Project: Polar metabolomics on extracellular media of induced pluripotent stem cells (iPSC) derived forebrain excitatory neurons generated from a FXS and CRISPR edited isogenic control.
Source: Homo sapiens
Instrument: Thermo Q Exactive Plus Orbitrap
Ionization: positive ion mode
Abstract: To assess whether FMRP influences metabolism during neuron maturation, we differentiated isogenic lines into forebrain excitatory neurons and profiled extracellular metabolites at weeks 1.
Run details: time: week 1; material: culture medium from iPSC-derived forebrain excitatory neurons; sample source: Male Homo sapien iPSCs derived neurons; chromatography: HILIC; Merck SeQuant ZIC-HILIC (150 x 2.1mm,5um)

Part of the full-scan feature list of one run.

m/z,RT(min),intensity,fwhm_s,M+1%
158.118,0.05,3.9e5,93,-
136.087,0.07,3.6e5,119,-
181.133,0.12,3.7e4,51,-
164.082,0.20,1.1e5,118,-
108.064,0.20,4.5e4,99,-
297.220,0.20,2.9e4,9,-
110.097,0.22,1.4e5,89,-
84.056,0.22,1.1e5,122,-
108.068,0.22,3.5e4,12,-
135.055,0.22,3.4e4,12,-
208.144,0.22,2.8e4,10,-
147.113,0.24,2.1e5,116,-
172.133,0.24,1.0e5,119,-
111.044,0.24,3.2e4,7,-
107.967,0.24,3.2e4,41,-
208.108,0.24,2.9e4,12,-
176.107,0.24,2.5e4,13,-
221.103,0.27,2.9e4,10,-
223.075,0.27,2.9e4,15,-
130.098,0.32,8.5e4,116,-
252.025,0.32,3.9e4,34,-
180.129,0.32,3.4e4,16,-
140.082,0.34,3.6e5,28,-
134.071,0.34,2.2e5,118,-
196.133,0.34,3.4e4,16,-
238.118,0.34,2.8e4,10,-
151.098,0.37,2.3e5,121,-
217.105,0.37,3.3e4,52,-
128.144,0.37,3.2e4,17,-
74.072,0.37,2.6e4,15,-
269.211,0.39,3.1e4,20,-
203.183,0.39,2.7e4,9,-
232.169,0.39,2.3e4,12,-
89.108,0.41,4.2e4,42,-
162.091,0.41,3.9e4,22,-
178.132,0.41,3.1e4,10,-
193.002,0.41,2.3e4,7,-
175.090,0.44,3.7e4,22,-
219.124,0.44,2.9e4,15,-
232.119,0.46,4.7e4,10,-
